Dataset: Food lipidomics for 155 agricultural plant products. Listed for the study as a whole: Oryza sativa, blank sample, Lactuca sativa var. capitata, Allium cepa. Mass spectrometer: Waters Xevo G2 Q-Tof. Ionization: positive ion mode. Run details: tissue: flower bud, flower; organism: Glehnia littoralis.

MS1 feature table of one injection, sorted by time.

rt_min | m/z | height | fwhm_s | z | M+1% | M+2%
7.01 | 535.425 | 2.9e2 | 15 | - | - | -
7.04 | 691.517 | 1.2e3 | 13 | - | - | -
7.04 | 391.278 | 1.1e3 | 10 | - | - | -
7.04 | 1003.847 | 7.1e2 | 13 | - | - | -
7.04 | 697.475 | 4.8e2 | 44 | - | - | -
7.06 | 1048.860 | 1.4e3 | 12 | 1 | 49 | -
7.06 | 749.615 | 1.2e3 | 7 | - | - | -
7.06 | 715.510 | 1.1e3 | 21 | - | - | -
7.06 | 947.801 | 9.6e2 | 18 | - | - | -
7.06 | 953.710 | 8.6e2 | 9 | 1 | 64 | -
7.06 | 782.583 | 7.5e2 | 23 | - | - | -
7.06 | 1022.828 | 7.3e2 | 9 | - | - | -
7.06 | 1010.825 | 6.9e2 | 7 | - | - | -
7.06 | 1006.838 | 6.7e2 | 14 | - | - | -
7.06 | 984.794 | 4.7e2 | 12 | - | - | -
7.06 | 1453.000 | 3.8e2 | 8 | - | - | -
7.06 | 950.774 | 3.5e2 | 17 | - | - | -
7.08 | 1020.847 | 1.1e3 | 4 | - | - | -
7.08 | 898.757 | 9.4e2 | 19 | 1 | 49 | -
7.08 | 1062.911 | 7.2e2 | 15 | - | - | -
7.08 | 896.676 | 6.0e2 | 9 | - | - | -
7.08 | 171.143 | 3.9e2 | 11 | - | - | -
7.08 | 1031.848 | 3.7e2 | 9 | - | - | -
7.10 | 692.521 | 9.6e2 | 11 | - | - | -
7.10 | 853.705 | 8.6e2 | 7 | - | - | -
7.10 | 1007.839 | 8.4e2 | 12 | 1 | 84 | -
7.10 | 603.525 | 7.8e2 | 14 | - | - | -
7.10 | 1008.826 | 5.6e2 | 11 | - | - | -
7.10 | 1047.891 | 3.1e2 | 12 | - | - | -
7.13 | 1004.846 | 9.0e2 | 19 | - | - | -
7.13 | 769.688 | 6.9e2 | 8 | - | - | -
7.13 | 857.757 | 5.5e2 | 10 | - | - | -
7.13 | 1033.880 | 4.3e2 | 12 | - | - | -
7.13 | 691.596 | 3.2e2 | 12 | - | - | -
7.13 | 207.156 | 3.1e2 | 16 | - | - | -
7.15 | 857.529 | 1.8e3 | 11 | - | - | -
7.15 | 962.829 | 1.2e3 | 20 | - | - | -
7.15 | 938.754 | 7.0e2 | 7 | - | - | -
7.15 | 1002.849 | 6.2e2 | 9 | - | - | -
7.15 | 111.090 | 6.1e2 | 12 | - | - | -
7.15 | 993.821 | 5.7e2 | 12 | - | - | -
7.15 | 989.841 | 5.7e2 | 5 | - | - | -
7.15 | 1022.876 | 2.9e2 | 11 | - | - | -
7.17 | 946.821 | 1.9e3 | 12 | - | - | -
7.17 | 750.626 | 1.8e3 | 5 | - | - | -
7.17 | 803.770 | 8.3e2 | 4 | - | - | -
7.17 | 1006.852 | 8.2e2 | 16 | - | - | -
7.17 | 427.375 | 7.6e2 | 8 | - | - | -
7.17 | 904.739 | 7.5e2 | 9 | - | - | -
7.17 | 692.511 | 7.1e2 | 21 | - | - | -
7.17 | 840.712 | 5.6e2 | 6 | - | - | -
7.17 | 1451.980 | 4.3e2 | 14 | - | - | -
7.17 | 909.770 | 4.1e2 | 11 | - | - | -
7.17 | 279.161 | 3.8e2 | 6 | - | - | -
7.17 | 1010.966 | 3.7e2 | 31 | - | - | -
7.19 | 717.524 | 8.1e2 | 21 | - | - | -
7.19 | 922.818 | 8.1e2 | 7 | - | - | -
7.19 | 690.477 | 7.9e2 | 9 | - | - | -
7.19 | 1449.947 | 7.5e2 | 6 | - | - | -
7.19 | 1471.979 | 6.3e2 | 10 | - | - | -
7.19 | 1473.991 | 6.0e2 | 7 | - | - | -
7.19 | 900.710 | 5.7e2 | 7 | - | - | -
7.19 | 872.700 | 3.9e2 | 7 | - | - | -
7.19 | 129.104 | 3.7e2 | 12 | - | - | -
7.19 | 114.094 | 2.5e2 | 6 | - | - | -
7.21 | 600.569 | 1.8e3 | 5 | - | - | -
7.21 | 903.783 | 1.8e3 | 11 | - | - | -
7.21 | 992.838 | 8.6e2 | 8 | - | - | -
7.21 | 1443.007 | 6.8e2 | 8 | - | - | -
7.21 | 986.860 | 6.5e2 | 14 | - | - | -
7.21 | 1021.876 | 4.7e2 | 10 | - | - | -
7.21 | 673.472 | 3.7e2 | 11 | - | - | -
7.21 | 719.560 | 3.2e2 | 4 | - | - | -
7.22 | 939.744 | 1.4e3 | 7 | 1 | 65 | -
7.22 | 392.285 | 7.6e2 | 12 | - | - | -
7.22 | 1011.849 | 5.5e2 | 21 | - | - | -
7.22 | 783.583 | 4.1e2 | 21 | - | - | -
7.22 | 535.433 | 3.3e2 | 9 | - | - | -
7.22 | 752.677 | 3.1e2 | 11 | - | - | -
7.22 | 1062.837 | 3.1e2 | 9 | - | - | -
7.23 | 904.765 | 1.1e3 | 11 | - | - | -
7.23 | 984.827 | 5.9e2 | 21 | - | - | -
7.23 | 882.770 | 5.2e2 | 7 | - | - | -
7.23 | 171.146 | 5.1e2 | 9 | - | - | -
7.23 | 1018.860 | 3.8e2 | 10 | - | - | -
7.23 | 688.497 | 3.0e2 | 11 | - | - | -
7.23 | 855.707 | 2.5e2 | 7 | - | - | -
7.24 | 1034.895 | 1.7e3 | 11 | 1 | 86 | -
7.24 | 736.669 | 9.8e2 | 6 | - | - | -
7.24 | 1048.906 | 9.4e2 | 6 | 1 | 90 | -
7.24 | 698.601 | 8.5e2 | 6 | - | - | -
7.24 | 879.733 | 7.3e2 | 10 | - | - | -
7.24 | 1020.869 | 5.8e2 | 6 | - | - | -
7.24 | 922.790 | 4.1e2 | 8 | - | - | -
7.24 | 125.105 | 3.2e2 | 4 | - | - | -
7.24 | 875.784 | 2.7e2 | 6 | - | - | -
7.26 | 391.285 | 1.4e3 | 37 | - | - | -
7.26 | 878.717 | 1.2e3 | 15 | 1 | 87 | -
7.26 | 699.671 | 5.1e2 | 6 | - | - | -
7.26 | 997.851 | 5.0e2 | 4 | - | - | -
7.26 | 715.494 | 4.2e2 | 6 | - | - | -
7.28 | 761.645 | 1.5e3 | 5 | - | - | -
7.28 | 865.765 | 9.4e2 | 8 | - | - | -
7.28 | 1004.860 | 5.6e2 | 29 | - | - | -
7.28 | 1031.873 | 4.7e2 | 4 | - | - | -
7.28 | 990.872 | 3.8e2 | 10 | - | - | -
7.28 | 167.038 | 3.2e2 | 7 | - | - | -
7.28 | 1063.837 | 2.9e2 | 7 | - | - | -
7.31 | 782.554 | 7.4e2 | 14 | - | - | -
7.31 | 949.800 | 5.0e2 | 9 | - | - | -
7.31 | 881.723 | 4.0e2 | 6 | - | - | -
7.31 | 943.781 | 3.3e2 | 20 | - | - | -
7.31 | 700.483 | 3.0e2 | 10 | - | - | -
7.33 | 1022.851 | 1.2e3 | 18 | - | - | -
7.33 | 909.787 | 1.1e3 | 12 | - | - | -
7.33 | 1004.840 | 7.2e2 | 14 | - | - | -
7.33 | 601.505 | 6.3e2 | 13 | - | - | -
7.33 | 899.716 | 6.0e2 | 9 | - | - | -
7.33 | 719.548 | 5.4e2 | 20 | - | - | -
7.33 | 952.787 | 4.7e2 | 14 | 1 | 67 | -
7.33 | 981.814 | 4.0e2 | 9 | - | - | -
7.33 | 1020.881 | 3.3e2 | 10 | - | - | -
7.33 | 841.708 | 3.0e2 | 6 | - | - | -
7.36 | 921.770 | 1.8e3 | 16 | 1 | 56 | -
7.36 | 690.506 | 1.7e3 | 57 | - | - | -
7.36 | 868.743 | 1.4e3 | 13 | - | - | -
7.36 | 700.616 | 1.3e3 | 12 | - | - | -
7.36 | 785.735 | 1.0e3 | 7 | - | - | -
7.36 | 951.804 | 9.6e2 | 12 | - | - | -
7.36 | 942.805 | 9.4e2 | 18 | - | - | -
7.36 | 913.683 | 8.9e2 | 7 | - | - | -
7.36 | 986.819 | 6.2e2 | 10 | - | - | -
7.36 | 926.768 | 5.1e2 | 10 | - | - | -
7.36 | 840.686 | 4.8e2 | 10 | - | - | -
7.36 | 995.815 | 4.1e2 | 7 | - | - | -
7.36 | 1090.899 | 3.5e2 | 8 | - | - | -
7.36 | 295.226 | 3.2e2 | 10 | - | - | -
7.36 | 698.471 | 2.8e2 | 9 | - | - | -
7.36 | 741.654 | 2.6e2 | 11 | - | - | -
7.38 | 937.756 | 6.6e2 | 12 | - | - | -
7.38 | 903.793 | 6.2e2 | 13 | - | - | -
7.38 | 920.300 | 6.0e2 | 7 | - | - | -
7.38 | 603.551 | 4.8e2 | 14 | - | - | -
7.38 | 167.030 | 4.3e2 | 6 | - | - | -
7.38 | 171.149 | 3.7e2 | 11 | - | - | -
7.38 | 1025.858 | 3.6e2 | 13 | - | - | -
7.38 | 207.162 | 3.0e2 | 10 | - | - | -
7.40 | 857.731 | 1.3e3 | 10 | - | - | -
7.40 | 715.505 | 7.6e2 | 16 | - | - | -
7.40 | 241.200 | 7.1e2 | 11 | - | - | -
7.40 | 904.786 | 6.8e2 | 13 | - | - | -
7.40 | 1024.820 | 6.2e2 | 9 | 1 | 37 | -
7.40 | 1006.832 | 5.3e2 | 12 | - | - | -
7.40 | 966.811 | 4.9e2 | 12 | - | - | -
7.40 | 826.695 | 3.3e2 | 7 | - | - | -
7.40 | 928.761 | 2.9e2 | 10 | - | - | -
7.42 | 858.746 | 1.5e3 | 5 | - | - | -
7.42 | 1023.830 | 6.9e2 | 10 | - | - | -
7.42 | 967.793 | 6.4e2 | 8 | - | - | -
7.42 | 995.877 | 5.1e2 | 9 | - | - | -
7.42 | 982.820 | 2.9e2 | 18 | - | - | -
7.45 | 940.760 | 1.3e3 | 12 | - | - | -
7.45 | 964.794 | 1.1e3 | 8 | - | - | -
7.45 | 1010.851 | 1.0e3 | 18 | 1 | 70 | -
7.45 | 994.810 | 6.1e2 | 11 | - | - | -
7.45 | 980.784 | 5.9e2 | 13 | - | - | -
7.45 | 691.498 | 5.1e2 | 15 | - | - | -
7.45 | 1024.869 | 5.0e2 | 14 | - | - | -
7.45 | 788.596 | 4.9e2 | 9 | - | - | -
7.45 | 577.534 | 3.0e2 | 9 | - | - | -
7.47 | 961.846 | 1.4e3 | 9 | - | - | -
7.47 | 1009.812 | 1.1e3 | 17 | - | - | -
7.47 | 977.850 | 9.7e2 | 12 | - | - | -
7.47 | 875.765 | 7.3e2 | 13 | - | - | -
7.47 | 876.771 | 7.0e2 | 5 | - | - | -
7.47 | 966.754 | 6.0e2 | 13 | - | - | -
7.47 | 971.801 | 5.4e2 | 22 | - | - | -
7.47 | 900.786 | 3.2e2 | 11 | - | - | -
7.47 | 740.674 | 3.0e2 | 9 | - | - | -
7.47 | 701.511 | 2.9e2 | 16 | - | - | -
7.49 | 920.757 | 1.3e3 | 8 | - | - | -
7.49 | 959.810 | 1.2e3 | 8 | - | - | -
7.49 | 603.533 | 1.1e3 | 9 | 1 | 55 | -
7.49 | 1051.878 | 3.9e2 | 6 | - | - | -
7.49 | 1036.878 | 3.3e2 | 14 | - | - | -
7.49 | 761.587 | 3.0e2 | 19 | - | - | -
7.51 | 1009.867 | 9.4e2 | 8 | - | - | -
7.51 | 980.835 | 7.9e2 | 8 | - | - | -
7.51 | 1467.994 | 4.5e2 | 14 | - | - | -
7.51 | 604.516 | 3.8e2 | 13 | - | - | -
7.51 | 878.790 | 2.8e2 | 10 | - | - | -
7.53 | 905.791 | 1.5e3 | 12 | - | - | -
7.53 | 804.771 | 1.1e3 | 5 | - | - | -
7.53 | 962.847 | 1.1e3 | 7 | - | - | -
7.53 | 907.794 | 9.9e2 | 13 | - | - | -
7.53 | 188.960 | 6.3e2 | 10 | - | - | -
7.53 | 916.681 | 5.8e2 | 14 | - | - | -
7.53 | 693.525 | 4.5e2 | 31 | - | - | -
7.53 | 427.383 | 3.6e2 | 27 | - | - | -
7.53 | 699.494 | 2.9e2 | 8 | - | - | -
7.54 | 883.743 | 1.2e3 | 6 | - | - | -
7.54 | 881.707 | 1.1e3 | 15 | - | - | -
7.54 | 397.383 | 8.0e2 | 7 | - | - | -
7.54 | 947.825 | 7.8e2 | 16 | - | - | -
7.54 | 151.123 | 5.7e2 | 16 | - | - | -
7.54 | 715.501 | 5.7e2 | 29 | - | - | -
7.54 | 1010.974 | 5.6e2 | 9 | - | - | -
7.54 | 948.859 | 5.1e2 | 5 | - | - | -
7.54 | 927.770 | 4.2e2 | 5 | - | - | -
7.54 | 780.545 | 2.5e2 | 14 | - | - | -
7.56 | 871.749 | 1.9e3 | 14 | - | - | -
7.56 | 766.688 | 7.7e2 | 8 | - | - | -
7.56 | 782.561 | 7.1e2 | 11 | - | - | -
7.56 | 889.666 | 5.8e2 | 9 | - | - | -
7.56 | 139.125 | 4.0e2 | 11 | - | - | -
7.58 | 893.817 | 1.5e3 | 14 | - | - | -
7.58 | 718.534 | 1.4e3 | 57 | - | - | -
7.58 | 1020.886 | 8.3e2 | 9 | - | - | -
7.58 | 998.834 | 5.6e2 | 11 | - | - | -
7.58 | 975.781 | 4.0e2 | 22 | - | - | -
7.58 | 183.151 | 3.7e2 | 42 | - | - | -
7.60 | 1007.851 | 1.1e3 | 14 | - | - | -
7.60 | 830.707 | 1.0e3 | 7 | - | - | -
7.60 | 947.809 | 9.9e2 | 8 | - | - | -
7.60 | 767.689 | 6.8e2 | 14 | - | - | -
7.60 | 1046.877 | 5.4e2 | 12 | 1 | 83 | -
7.60 | 1038.878 | 2.6e2 | 10 | - | - | -
7.63 | 904.792 | 1.1e3 | 7 | - | - | -
7.63 | 1032.878 | 1.1e3 | 23 | 1 | 95 | -
7.63 | 575.508 | 7.5e2 | 33 | - | - | -
7.63 | 301.214 | 3.0e2 | 7 | - | - | -
7.65 | 961.821 | 1.2e3 | 14 | - | - | -
7.65 | 928.800 | 9.2e2 | 25 | - | - | -
7.68 | 715.528 | 7.5e2 | 12 | - | - | -
7.68 | 125.107 | 2.6e2 | 12 | - | - | -
7.68 | 962.769 | 2.5e2 | 16 | - | - | -
7.72 | 538.451 | 1.0e3 | 19 | - | - | -
7.72 | 984.794 | 8.2e2 | 10 | - | - | -
7.72 | 973.793 | 6.8e2 | 14 | - | - | -
7.72 | 111.094 | 6.6e2 | 68 | - | - | -
7.72 | 978.815 | 6.0e2 | 10 | - | - | -
7.72 | 783.566 | 5.0e2 | 15 | - | - | -
7.72 | 125.109 | 4.9e2 | 37 | - | - | -
7.75 | 1024.852 | 1.6e3 | 17 | - | - | -
7.75 | 171.152 | 5.3e2 | 34 | - | - | -
7.75 | 989.880 | 2.8e2 | 15 | - | - | -
7.79 | 972.603 | 1.7e3 | 12 | - | - | -
7.79 | 948.845 | 1.6e3 | 18 | 1 | 47 | -
7.79 | 714.510 | 1.4e3 | 48 | - | - | -
7.79 | 951.766 | 1.3e3 | 10 | - | - | -
7.79 | 170.129 | 1.3e3 | 65 | - | - | -
7.79 | 994.862 | 1.0e3 | 25 | - | - | -
7.79 | 699.482 | 7.1e2 | 10 | - | - | -
7.79 | 691.521 | 5.5e2 | 12 | - | - | -
7.79 | 984.844 | 2.6e2 | 8 | - | - | -
7.82 | 673.486 | 3.6e2 | 17 | - | - | -
7.86 | 169.131 | 1.3e3 | 10 | - | - | -
7.86 | 750.634 | 1.3e3 | 8 | - | - | -
7.86 | 692.521 | 7.1e2 | 35 | - | - | -
7.86 | 147.935 | 6.9e2 | 8 | - | - | -
7.86 | 787.579 | 5.6e2 | 14 | - | - | -
7.86 | 1034.914 | 2.6e2 | 18 | - | - | -
7.89 | 948.788 | 1.0e3 | 8 | 1 | 89 | -
7.89 | 575.493 | 7.8e2 | 24 | - | - | -
7.89 | 1001.848 | 6.8e2 | 20 | - | - | -
7.92 | 833.733 | 9.8e2 | 16 | - | - | -
7.92 | 1000.872 | 7.4e2 | 12 | - | - | -
7.92 | 872.628 | 6.5e2 | 14 | - | - | -
7.95 | 953.815 | 1.6e3 | 14 | 1 | 78 | -
7.95 | 952.827 | 1.4e3 | 22 | - | - | -
7.95 | 971.803 | 1.3e3 | 10 | - | - | -
7.95 | 998.847 | 9.0e2 | 20 | 1 | 65 | -
7.98 | 975.809 | 1.8e3 | 6 | 1 | 73 | -
7.98 | 1028.883 | 1.2e3 | 10 | - | - | -
7.98 | 985.836 | 8.0e2 | 14 | - | - | -
7.98 | 895.870 | 5.4e2 | 6 | - | - | -
7.98 | 599.514 | 5.0e2 | 22 | - | - | -
7.98 | 981.786 | 3.6e2 | 29 | - | - | -
8.02 | 970.808 | 1.3e3 | 10 | - | - | -
8.02 | 959.849 | 1.3e3 | 16 | - | - | -
8.02 | 758.576 | 1.2e3 | 41 | - | - | -
8.02 | 919.711 | 7.8e2 | 12 | - | - | -
8.02 | 969.835 | 5.3e2 | 10 | - | - | -
8.05 | 782.715 | 1.1e3 | 13 | 1 | 80 | -
8.05 | 988.871 | 5.5e2 | 14 | - | - | -
8.05 | 183.153 | 4.2e2 | 19 | - | - | -
8.05 | 397.389 | 3.6e2 | 25 | - | - | -
8.09 | 977.872 | 7.1e2 | 9 | - | - | -
8.09 | 760.581 | 5.2e2 | 13 | - | - | -
8.09 | 959.777 | 2.9e2 | 12 | - | - | -
8.12 | 964.836 | 1.3e3 | 7 | - | - | -
8.12 | 149.027 | 4.5e2 | 8 | - | - | -
8.12 | 427.377 | 3.8e2 | 20 | - | - | -
8.16 | 889.785 | 1.6e3 | 15 | - | - | -
8.16 | 808.746 | 1.2e3 | 10 | - | - | -
8.16 | 188.959 | 6.6e2 | 39 | - | - | -
8.16 | 691.511 | 6.2e2 | 22 | - | - | -
8.16 | 958.786 | 4.4e2 | 19 | - | - | -
8.20 | 946.816 | 1.6e3 | 13 | - | - | -
8.20 | 951.813 | 1.3e3 | 23 | - | - | -
8.20 | 575.501 | 1.2e3 | 11 | - | - | -
8.20 | 576.512 | 3.1e2 | 51 | - | - | -
8.23 | 956.798 | 1.1e3 | 17 | - | - | -
8.23 | 956.844 | 8.8e2 | 32 | - | - | -
8.23 | 960.809 | 8.5e2 | 17 | - | - | -
8.26 | 987.828 | 9.0e2 | 21 | - | - | -
8.30 | 977.836 | 1.3e3 | 17 | - | - | -
8.30 | 978.822 | 1.2e3 | 17 | - | - | -
8.30 | 796.741 | 5.9e2 | 21 | - | - | -
8.30 | 904.061 | 5.5e2 | 11 | - | - | -
8.30 | 139.124 | 3.4e2 | 19 | - | - | -
8.33 | 899.264 | 1.4e3 | 11 | 1 | 67 | -
8.33 | 900.567 | 8.8e2 | 9 | - | - | -
8.33 | 1017.867 | 6.9e2 | 15 | - | - | -
8.33 | 1042.668 | 6.7e2 | 13 | - | - | -
8.33 | 881.618 | 5.8e2 | 19 | - | - | -
8.33 | 603.523 | 4.4e2 | 11 | - | - | -
8.33 | 1012.851 | 3.2e2 | 9 | - | - | -
8.37 | 423.398 | 1.5e3 | 9 | - | - | -
8.37 | 1000.861 | 1.0e3 | 23 | - | - | -
8.37 | 973.825 | 9.1e2 | 11 | - | - | -
8.37 | 956.816 | 8.5e2 | 36 | - | - | -
8.41 | 920.726 | 1.2e3 | 11 | - | - | -
8.41 | 965.832 | 8.7e2 | 21 | - | - | -
8.41 | 982.841 | 7.9e2 | 13 | - | - | -
8.41 | 994.852 | 7.3e2 | 11 | - | - | -
8.41 | 183.149 | 3.1e2 | 30 | - | - | -
8.41 | 719.544 | 2.6e2 | 17 | - | - | -
8.44 | 690.500 | 1.2e3 | 32 | - | - | -
8.44 | 188.955 | 8.7e2 | 10 | - | - | -
8.44 | 1003.868 | 8.5e2 | 15 | - | - | -
8.44 | 957.839 | 8.2e2 | 21 | - | - | -
8.48 | 978.886 | 1.8e3 | 10 | - | - | -
8.48 | 954.845 | 1.1e3 | 19 | - | - | -
8.48 | 391.283 | 1.0e3 | 13 | - | - | -
8.48 | 149.021 | 4.6e2 | 11 | - | - | -
8.51 | 930.808 | 1.8e3 | 18 | - | - | -
8.51 | 962.856 | 1.1e3 | 11 | - | - | -
8.51 | 896.741 | 1.1e3 | 15 | - | - | -
8.51 | 190.957 | 7.2e2 | 28 | - | - | -
8.51 | 170.123 | 6.8e2 | 23 | - | - | -
8.51 | 714.520 | 6.1e2 | 13 | - | - | -
8.51 | 859.776 | 3.8e2 | 11 | - | - | -
8.55 | 946.853 | 7.8e2 | 19 | - | - | -
8.55 | 169.133 | 6.6e2 | 40 | - | - | -
8.55 | 958.862 | 4.5e2 | 15 | - | - | -
8.58 | 836.766 | 1.6e3 | 7 | 1 | 28 | -
8.62 | 883.493 | 1.0e3 | 12 | - | - | -
8.62 | 906.555 | 8.4e2 | 10 | - | - | -
8.62 | 905.498 | 5.2e2 | 12 | - | - | -
8.62 | 139.125 | 3.4e2 | 23 | - | - | -
8.66 | 905.617 | 1.4e3 | 16 | - | - | -
8.66 | 899.579 | 1.1e3 | 12 | - | - | -
8.66 | 883.447 | 9.7e2 | 14 | - | - | -
8.66 | 883.587 | 8.9e2 | 12 | - | - | -
8.69 | 884.499 | 9.8e2 | 10 | - | - | -
8.69 | 1044.679 | 9.2e2 | 10 | - | - | -
8.69 | 1042.671 | 7.0e2 | 14 | - | - | -
8.69 | 989.851 | 6.0e2 | 27 | - | - | -
8.72 | 984.840 | 9.9e2 | 10 | 1 | 66 | -
8.72 | 975.834 | 9.0e2 | 23 | - | - | -
8.72 | 884.681 | 6.9e2 | 14 | - | - | -
8.72 | 906.426 | 3.7e2 | 12 | - | - | -
8.75 | 1195.021 | 1.5e3 | 15 | - | - | -
8.79 | 922.745 | 1.0e3 | 9 | - | - | -
8.82 | 690.501 | 1.5e3 | 11 | - | - | -
8.82 | 967.851 | 1.5e3 | 13 | 1 | 52 | -
8.82 | 111.093 | 5.7e2 | 27 | - | - | -
8.82 | 190.960 | 4.9e2 | 23 | - | - | -
8.86 | 391.290 | 6.3e2 | 11 | - | - | -
8.90 | 423.397 | 1.8e3 | 9 | - | - | -
8.90 | 932.862 | 1.7e3 | 13 | - | - | -
8.90 | 897.748 | 1.0e3 | 15 | - | - | -
8.90 | 879.623 | 7.8e2 | 7 | - | - | -
8.90 | 955.844 | 7.5e2 | 13 | - | - | -
8.90 | 950.842 | 6.5e2 | 13 | - | - | -
8.90 | 881.835 | 5.9e2 | 18 | - | - | -
8.93 | 578.520 | 1.7e3 | 13 | - | - | -
8.93 | 170.134 | 5.8e2 | 27 | - | - | -
8.93 | 139.121 | 5.0e2 | 6 | - | - | -
8.97 | 1005.903 | 4.5e2 | 29 | - | - | -
9.00 | 409.382 | 1.9e3 | 25 | - | - | -
9.00 | 981.833 | 7.4e2 | 16 | - | - | -
9.04 | 902.051 | 1.6e3 | 12 | - | - | -
9.04 | 907.762 | 1.6e3 | 13 | 1 | 45 | -
9.04 | 1171.029 | 9.9e2 | 18 | - | - | -
9.04 | 976.852 | 8.6e2 | 15 | - | - | -
9.04 | 977.871 | 6.1e2 | 25 | 1 | 97 | -
9.04 | 901.354 | 5.0e2 | 12 | - | - | -
9.04 | 1045.694 | 4.3e2 | 11 | - | - | -
9.08 | 907.395 | 1.3e3 | 12 | - | - | -
9.08 | 990.870 | 1.3e3 | 20 | - | - | -
9.08 | 901.987 | 9.0e2 | 12 | - | - | -
9.08 | 907.628 | 9.0e2 | 10 | 2 | 70 | -
9.08 | 1046.683 | 8.8e2 | 18 | - | - | -
9.08 | 886.803 | 7.8e2 | 12 | - | - | -
9.08 | 885.559 | 7.7e2 | 12 | - | - | -
9.08 | 901.890 | 7.4e2 | 14 | - | - | -
9.08 | 987.865 | 6.1e2 | 21 | - | - | -
9.08 | 865.793 | 5.3e2 | 14 | - | - | -
